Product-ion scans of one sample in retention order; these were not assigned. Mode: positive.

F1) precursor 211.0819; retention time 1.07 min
**>33%** 169.0764, 193.0764
**8-33%** 194.0798
**<8%** 84.9599, 167.0610, 170.0796, 185.0712, 192.0686

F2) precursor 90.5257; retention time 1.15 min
**>33%** 55.9341, 56.9644, 65.0385, 72.0454, 72.9365, 80.9920, 81.0239, 82.0139, 87.0036, 88.0772
**8-33%** 57.0200, 57.9338, 58.9591, 60.9567, 60.9857, 62.9836, 70.0660, 72.0713, 84.9582

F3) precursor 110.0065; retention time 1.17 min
**>33%** 56.9646, 68.9822, 86.9929, 99.9486
**8-33%** 55.9805, 60.9872, 66.0191, 67.9341, 71.9414, 72.9369, 78.9844, 78.9968, 81.9379, 82.0121, 82.0669, 82.9805, 83.0156, 87.9933, 88.9898, 92.0501, 93.0569, 96.9894, 101.0245, 103.9961, 105.0031
**<8%** 64.9789, 69.9810, 79.0286, 80.0500, 80.9421, 80.9922, 83.0614, 87.0037, 88.9502, 99.9894, 107.0061

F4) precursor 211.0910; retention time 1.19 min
**>33%** 193.0765, 211.0871
**8-33%** 169.0765
**<8%** 84.9598, 167.0608, 170.0796, 185.0719, 192.0684, 194.0799

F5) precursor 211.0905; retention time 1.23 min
**>33%** 193.0764, 211.0870
**8-33%** 169.0764
**<8%** 84.9598, 167.0605, 170.0798, 185.0716, 192.0688, 194.0796

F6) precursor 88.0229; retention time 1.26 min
**>33%** 56.9642, 70.0647, 72.9371
**8-33%** 55.9342, 60.9740, 65.0397, 81.9386, 82.9813, 84.9584, 88.0232
**<8%** 55.9800, 60.9576, 69.9834, 71.0681, 78.9970, 79.9425

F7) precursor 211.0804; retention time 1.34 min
**>33%** 193.0764
**8-33%** 169.0763, 194.0800
**<8%** 84.9597, 167.0609, 170.0800, 185.0716, 192.0688

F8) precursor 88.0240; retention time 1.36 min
**>33%** 70.0650, 72.9374
**8-33%** 54.9865, 55.9349, 56.9647, 69.0342, 69.9414, 71.0676, 72.0451, 73.0483, 78.9842, 80.9930, 81.9381, 86.0600, 88.0238
**<8%** 57.9346, 69.9345, 85.0513

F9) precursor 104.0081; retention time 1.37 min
**>33%** 56.9647, 62.9819, 80.9927, 84.9599, 90.9884
**8-33%** 60.0449, 60.9865, 61.0087, 64.9776, 65.9642, 72.0803, 82.9876, 86.9752, 95.0493, 98.9778, 99.0027, 100.0241, 100.9959, 102.1289, 104.0091
**<8%** 66.0410, 66.9855, 73.9435, 78.9970, 81.0310, 84.0097, 84.0808, 85.0121

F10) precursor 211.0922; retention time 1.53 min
**>33%** 169.0764, 193.0764
**8-33%** 194.0797
**<8%** 84.9597, 167.0609, 170.0796, 185.0717, 192.0689

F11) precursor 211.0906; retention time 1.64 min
**>33%** 193.0765, 211.0871
**8-33%** 169.0763
**<8%** 84.9598, 167.0606, 170.0796, 185.0720, 192.0686, 194.0799

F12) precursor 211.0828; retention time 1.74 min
**>33%** 193.0763
**8-33%** 169.0764, 194.0798
**<8%** 84.9598, 167.0611, 170.0794, 185.0714, 192.0689

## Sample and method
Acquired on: maXis
Study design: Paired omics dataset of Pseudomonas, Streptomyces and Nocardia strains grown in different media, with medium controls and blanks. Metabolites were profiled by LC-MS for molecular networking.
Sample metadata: run type: blank
Project: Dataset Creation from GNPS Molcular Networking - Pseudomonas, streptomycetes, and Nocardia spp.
